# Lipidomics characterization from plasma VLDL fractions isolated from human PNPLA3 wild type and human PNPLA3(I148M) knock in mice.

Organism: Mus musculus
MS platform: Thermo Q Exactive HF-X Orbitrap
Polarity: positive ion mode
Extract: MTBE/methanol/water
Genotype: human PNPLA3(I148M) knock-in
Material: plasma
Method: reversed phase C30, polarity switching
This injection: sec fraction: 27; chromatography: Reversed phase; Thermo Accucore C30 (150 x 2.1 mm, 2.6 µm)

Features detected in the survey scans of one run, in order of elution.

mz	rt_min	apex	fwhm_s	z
415.211	13.92	1.6e5	41	-
269.161	13.92	1.5e5	38	-
608.502	13.94	6.4e5	5	1
801.720	13.94	4.3e5	15	1
786.682	13.94	3.4e5	43	-
770.689	13.94	2.6e5	39	-
730.662	13.94	2.3e5	9	-
443.334	13.94	2.2e5	45	-
325.198	13.94	2.0e5	45	-
1003.842	13.94	1.8e5	12	-
765.721	13.94	1.6e5	9	-
665.582	13.96	7.4e5	15	1
586.520	13.96	7.0e5	6	1
757.693	13.96	3.8e5	10	-
785.689	13.96	3.2e5	12	-
223.118	13.96	2.5e5	44	-
667.662	13.96	2.2e5	7	-
210.179	13.96	1.9e5	44	-
533.541	13.96	1.9e5	26	-
679.635	13.96	1.8e5	16	-
242.035	13.96	1.6e5	8	-
693.687	13.97	5.5e5	12	1
436.777	13.97	5.3e5	7	-
745.693	13.97	3.2e5	10	-
993.567	13.97	2.4e5	6	-
265.003	13.97	2.0e5	36	-
309.203	13.97	1.6e5	39	-
577.567	13.97	1.6e5	32	-
208.896	13.99	9.8e5	10	-
208.903	13.99	8.6e5	10	-
771.609	13.99	6.5e5	11	-
845.591	13.99	5.5e5	7	2
872.557	13.99	4.4e5	7	1
282.279	13.99	4.3e5	19	-
835.035	13.99	2.4e5	5	-
853.575	13.99	2.4e5	7	-
325.161	13.99	2.3e5	45	-
423.345	13.99	2.1e5	41	-
674.584	13.99	1.8e5	4	-
390.298	13.99	1.6e5	6	-
281.172	13.99	1.5e5	32	-
857.085	14.00	4.3e5	7	-
924.571	14.00	3.6e5	11	-
796.078	14.00	3.2e5	5	-
453.325	14.00	2.4e5	43	-
214.050	14.00	2.2e5	20	-
437.279	14.01	5.0e5	5	-
878.639	14.01	4.5e5	6	1
303.180	14.01	2.7e5	88	-
992.557	14.01	2.4e5	7	-
277.128	14.01	2.4e5	68	-
972.641	14.01	2.2e5	7	-
691.598	14.01	1.6e5	6	-
828.611	14.03	7.5e5	8	-
209.153	14.03	3.3e5	13	-
293.233	14.03	3.3e5	62	-
381.149	14.03	1.7e5	18	-
685.553	14.03	1.6e5	17	-
757.622	14.04	5.7e5	8	-
644.495	14.06	3.6e5	74	-
367.325	14.06	3.5e5	8	-
829.617	14.07	3.3e5	8	-
703.539	14.07	1.6e5	11	-
546.286	14.07	1.6e5	4	-
809.085	14.09	7.3e5	9	-
819.576	14.09	4.7e5	11	1
813.612	14.09	2.9e5	7	-
918.608	14.09	2.8e5	8	-
204.117	14.09	2.8e5	12	-
760.412	14.10	4.6e5	13	-
759.071	14.10	3.0e5	4	-
738.585	14.10	2.9e5	12	-
1188.874	14.12	3.8e5	4	-
399.770	14.12	3.3e5	10	-
301.489	14.12	2.2e5	11	-
850.556	14.13	6.0e5	13	-
817.068	14.13	4.6e5	8	-
854.628	14.13	3.3e5	10	-
213.098	14.13	2.3e5	72	-
799.603	14.15	9.1e5	13	-
1151.365	14.15	8.9e5	6	2
1162.357	14.15	4.8e5	8	2
752.560	14.15	4.8e5	10	-
773.080	14.15	4.6e5	9	-
261.066	14.15	4.6e5	27	-
457.799	14.15	3.6e5	11	-
919.551	14.15	3.6e5	11	-
360.180	14.15	3.1e5	53	-
761.199	14.15	2.9e5	8	-
899.630	14.15	2.6e5	9	-
359.167	14.15	2.6e5	25	-
703.658	14.15	2.2e5	4	-
760.987	14.16	3.9e5	8	1
224.822	14.17	5.4e5	11	-
851.559	14.17	5.3e5	11	-
760.714	14.17	5.1e5	9	2
283.175	14.17	2.7e5	13	-
759.822	14.17	2.1e5	8	-
918.543	14.19	4.2e5	11	-
844.537	14.19	4.0e5	14	1
800.609	14.19	3.3e5	10	-
205.145	14.19	2.5e5	25	-
384.347	14.19	2.3e5	11	-
775.695	14.19	2.1e5	35	-
415.211	14.19	1.9e5	10	-
813.553	14.19	1.8e5	9	-
762.694	14.19	1.7e5	10	-
779.559	14.20	9.2e5	8	2
804.623	14.20	7.0e5	11	1
898.626	14.20	3.9e5	13	-
344.228	14.20	2.7e5	10	-
732.549	14.20	2.7e5	11	-
818.570	14.20	2.5e5	7	-
243.156	14.20	2.0e5	9	-
213.160	14.22	2.7e5	58	-
336.326	14.22	2.3e5	10	-
549.536	14.23	3.0e5	27	-
323.298	14.23	2.8e5	22	-
353.154	14.23	2.6e5	44	-
745.693	14.23	2.4e5	13	-
730.664	14.23	2.3e5	8	-
241.166	14.23	2.3e5	23	-
283.080	14.23	2.2e5	10	-
493.473	14.23	2.2e5	10	-
325.161	14.23	2.0e5	9	-
845.651	14.23	1.8e5	7	-
266.173	14.23	1.8e5	7	-
721.586	14.25	3.5e5	9	-
739.573	14.25	3.2e5	5	-
785.086	14.25	3.2e5	8	-
236.187	14.25	2.6e5	23	-
688.640	14.25	2.6e5	7	-
253.127	14.25	2.2e5	8	-
333.300	14.25	2.0e5	9	-
253.202	14.25	2.0e5	10	-
423.345	14.25	2.0e5	8	-
211.093	14.25	2.0e5	57	-
469.393	14.25	1.9e5	5	-
266.147	14.25	1.6e5	7	-
251.150	14.26	2.0e5	7	-
269.172	14.26	1.7e5	7	-
255.181	14.26	1.6e5	6	-
233.079	14.26	1.6e5	4	-
327.178	14.26	1.5e5	8	-
261.110	14.28	6.5e5	10	-
290.269	14.28	4.4e5	83	-
285.131	14.28	3.0e5	7	-
785.646	14.28	2.8e5	6	-
241.202	14.28	2.8e5	9	-
722.589	14.28	2.7e5	3	-
406.329	14.28	2.2e5	6	-
288.253	14.28	2.1e5	9	-
350.267	14.28	2.0e5	10	-
747.523	14.28	1.9e5	7	-
276.119	14.28	1.9e5	6	-
374.303	14.28	1.9e5	4	-
339.177	14.28	1.7e5	6	-
814.536	14.29	4.9e5	7	1
786.687	14.29	4.5e5	10	-
303.117	14.29	4.2e5	9	-
584.501	14.29	4.2e5	4	1
735.635	14.29	3.6e5	10	-
251.111	14.29	3.6e5	14	-
365.136	14.29	3.4e5	6	-
209.140	14.29	3.0e5	24	-
231.145	14.29	3.0e5	9	-
255.156	14.29	2.8e5	20	-
240.115	14.29	2.5e5	9	-
759.673	14.29	2.4e5	4	-
355.282	14.29	2.4e5	11	-
399.308	14.29	2.3e5	9	-
680.579	14.29	2.3e5	7	-
269.065	14.29	2.3e5	5	-
261.131	14.29	1.9e5	5	-
235.130	14.29	1.5e5	3	-
562.519	14.30	7.0e5	5	-
327.250	14.30	6.9e5	10	1
729.661	14.30	6.5e5	9	-
250.178	14.30	3.9e5	10	-
204.098	14.30	3.4e5	21	-
685.436	14.30	3.3e5	6	-
299.183	14.30	3.2e5	9	-
273.167	14.30	2.9e5	10	-
254.125	14.30	2.5e5	18	-
392.314	14.30	2.3e5	9	-
214.130	14.30	2.3e5	15	-
705.638	14.30	2.3e5	5	-
229.154	14.30	2.1e5	7	-
223.070	14.30	1.9e5	8	-
363.310	14.30	1.7e5	8	-
223.118	14.30	1.7e5	6	-
702.541	14.32	7.2e5	10	1
634.540	14.32	5.5e5	6	-
483.409	14.32	4.8e5	80	-
371.277	14.32	3.7e5	10	-
808.078	14.32	3.7e5	7	-
684.612	14.32	3.2e5	8	-
537.395	14.32	3.2e5	6	-
281.197	14.32	2.9e5	21	-
875.756	14.32	2.9e5	10	-
265.003	14.32	2.8e5	16	-
785.687	14.32	2.7e5	7	-
267.181	14.32	2.7e5	7	-
315.177	14.32	2.5e5	20	-
443.334	14.32	2.5e5	11	-
336.311	14.32	2.5e5	8	-
615.488	14.32	2.5e5	8	-
237.096	14.32	2.2e5	15	-
306.272	14.32	2.2e5	7	-
339.139	14.32	1.9e5	10	-
354.336	14.32	1.8e5	22	-
256.176	14.32	1.7e5	7	-
279.093	14.33	2.1e5	10	-
717.615	14.33	1.9e5	7	-
796.584	14.35	7.0e5	10	2
532.440	14.35	6.8e5	5	-
482.807	14.35	2.4e5	11	-
243.019	14.35	2.2e5	7	-
213.098	14.35	2.2e5	20	-
230.248	14.35	1.8e5	16	-
277.141	14.35	1.6e5	20	-
425.279	14.36	5.1e5	5	-
820.621	14.36	4.0e5	14	-
894.553	14.36	3.9e5	10	-
969.569	14.36	3.0e5	8	-
948.642	14.36	2.6e5	10	-
811.770	14.36	2.5e5	12	-
248.135	14.36	2.4e5	25	-
242.035	14.36	2.2e5	14	-
724.522	14.36	1.9e5	6	-
313.162	14.36	1.8e5	10	-
755.621	14.36	1.7e5	13	-
309.130	14.36	1.5e5	9	-
833.086	14.38	1.0e6	9	1
848.558	14.38	8.6e5	10	1
854.639	14.38	7.4e5	9	1
900.571	14.38	5.8e5	10	-
540.447	14.38	4.8e5	328	-
811.464	14.38	4.4e5	11	-
628.500	14.38	4.2e5	91	-
688.522	14.38	3.9e5	19	-
477.478	14.38	2.9e5	24	-
817.575	14.38	2.5e5	12	-
243.109	14.38	2.5e5	14	-
277.238	14.38	2.3e5	16	-
771.672	14.38	1.9e5	11	-
208.142	14.38	1.9e5	8	-
629.551	14.39	2.7e5	4	-
862.630	14.39	2.6e5	15	-
294.155	14.39	2.0e5	19	-
810.741	14.41	5.5e5	7	-
810.462	14.41	5.1e5	10	3
226.174	14.41	3.5e5	24	-
968.558	14.41	2.8e5	9	-
859.603	14.41	2.5e5	16	-
424.777	14.42	9.5e5	10	-
906.607	14.42	7.0e5	8	1
810.164	14.42	4.4e5	8	-
537.536	14.42	4.2e5	11	1
901.573	14.42	3.9e5	12	-
253.141	14.42	2.8e5	28	-
809.758	14.42	2.0e5	10	-
829.573	14.43	5.6e5	8	2
224.818	14.43	4.2e5	7	-
796.621	14.43	3.7e5	13	1
231.145	14.43	2.7e5	11	-
726.542	14.43	2.6e5	6	-
811.794	14.43	2.4e5	6	-
659.514	14.43	2.1e5	22	-
791.690	14.45	2.8e5	24	-
668.618	14.45	2.1e5	8	-
317.157	14.45	2.0e5	11	-
423.345	14.45	1.8e5	10	-
254.094	14.45	1.8e5	9	-
376.318	14.45	1.6e5	4	-
729.660	14.46	3.7e5	9	1
285.167	14.46	2.3e5	3	-
336.310	14.46	2.1e5	13	-
306.272	14.46	1.8e5	7	-
718.538	14.48	5.9e5	11	1
771.609	14.48	3.8e5	13	-
750.543	14.48	3.0e5	8	-
679.575	14.48	2.7e5	8	-
709.614	14.48	2.5e5	7	-
285.131	14.48	2.4e5	7	-
283.080	14.48	2.3e5	5	-
775.692	14.48	2.1e5	4	-
384.347	14.48	2.0e5	8	-
443.334	14.48	2.0e5	6	-
240.115	14.48	1.9e5	5	-
359.167	14.48	1.9e5	11	-
365.136	14.48	1.9e5	5	-
337.104	14.49	3.4e5	9	-
721.586	14.49	3.0e5	12	1
250.178	14.49	2.6e5	5	-
505.509	14.49	2.5e5	14	-
273.167	14.49	2.5e5	6	-
371.277	14.49	2.4e5	9	-
299.182	14.49	2.4e5	5	-
293.233	14.49	2.4e5	6	-
303.117	14.49	2.2e5	11	-
785.688	14.49	2.1e5	4	-
688.638	14.49	2.0e5	9	-
559.517	14.49	1.8e5	5	-
299.110	14.49	1.8e5	6	-
739.575	14.51	3.2e5	11	-
217.105	14.51	3.1e5	6	-
1096.972	14.51	2.9e5	5	-
999.889	14.51	2.8e5	5	-
283.175	14.51	2.6e5	7	-
732.549	14.51	2.4e5	9	-
261.131	14.51	2.2e5	5	-
344.228	14.51	2.1e5	8	-
231.093	14.51	2.1e5	8	-
267.181	14.51	2.0e5	10	-
226.191	14.51	1.7e5	9	-
243.109	14.51	1.6e5	5	-
215.125	14.51	1.6e5	4	-
1041.930	14.52	9.0e5	6	-
1003.842	14.52	6.2e5	6	1
600.468	14.52	4.2e5	217	-
744.553	14.52	3.4e5	14	-
211.192	14.52	3.0e5	8	-
256.175	14.52	2.8e5	5	-
684.612	14.52	2.2e5	10	-
1085.959	14.52	2.1e5	4	-
211.093	14.52	2.0e5	9	-
251.186	14.52	2.0e5	11	-
393.320	14.52	2.0e5	7	-
279.093	14.52	1.9e5	4	-
497.424	14.52	1.8e5	6	-
364.342	14.52	1.6e5	5	-
1158.013	14.54	8.7e5	7	1
848.617	14.54	7.7e5	10	1
981.861	14.54	5.7e5	15	1
227.175	14.54	2.8e5	26	-
245.971	14.54	2.6e5	8	-
251.466	14.54	2.1e5	6	-
432.280	14.54	2.1e5	8	-
251.710	14.54	1.8e5	4	-
425.367	14.54	1.6e5	9	-
815.624	14.55	6.6e5	10	-
1051.973	14.55	6.4e5	9	1
1053.928	14.55	4.2e5	5	1
998.886	14.55	4.1e5	8	-
748.586	14.55	3.6e5	7	-
245.963	14.55	3.5e5	11	-
223.192	14.55	3.0e5	75	-
260.135	14.55	2.8e5	10	-
360.180	14.55	2.6e5	7	-
399.308	14.55	2.4e5	9	-
251.459	14.55	2.0e5	6	-
415.302	14.55	1.8e5	9	-
820.584	14.57	3.9e5	11	-
817.574	14.57	3.1e5	5	-
246.221	14.57	2.4e5	9	-
246.214	14.57	2.4e5	9	-
1007.946	14.57	2.3e5	5	-
810.092	14.58	6.4e5	12	-
877.574	14.58	5.9e5	10	-
719.651	14.58	2.2e5	24	-
806.075	14.60	8.6e5	9	-
208.039	14.60	2.9e5	86	-
824.555	14.61	9.2e5	11	1
658.510	14.61	6.1e5	275	-
787.193	14.61	4.2e5	6	-
831.640	14.61	3.8e5	10	-
925.645	14.61	3.0e5	9	-
1190.891	14.62	8.6e5	8	2
870.553	14.62	4.9e5	13	-
205.074	14.62	2.3e5	8	-
818.076	14.62	1.9e5	8	-
412.777	14.64	9.9e5	8	2
805.575	14.64	9.0e5	8	-
224.818	14.64	5.4e5	6	-
945.570	14.64	3.8e5	10	-
944.557	14.64	3.5e5	13	-
615.487	14.64	3.0e5	25	-
830.637	14.65	8.2e5	9	-
876.569	14.65	7.0e5	15	-
786.179	14.65	5.3e5	5	-
785.794	14.65	3.0e5	10	-
202.146	14.65	2.1e5	6	-
202.142	14.65	1.7e5	5	-
227.070	14.67	8.4e5	295	-
1190.390	14.67	7.5e5	7	-
787.470	14.67	3.5e5	10	-
301.489	14.67	2.6e5	25	-
211.093	14.67	2.2e5	150	-
659.514	14.67	2.1e5	120	-
924.640	14.68	4.9e5	10	-
752.522	14.68	3.3e5	19	-
790.535	14.70	5.5e5	7	1
584.474	14.70	4.7e5	253	-
799.600	14.70	2.7e5	6	-
1003.842	14.70	2.3e5	38	-
769.598	14.71	2.2e5	6	-
688.521	14.73	2.7e5	101	-
1067.946	14.73	2.3e5	11	-
1044.946	14.73	2.2e5	10	-
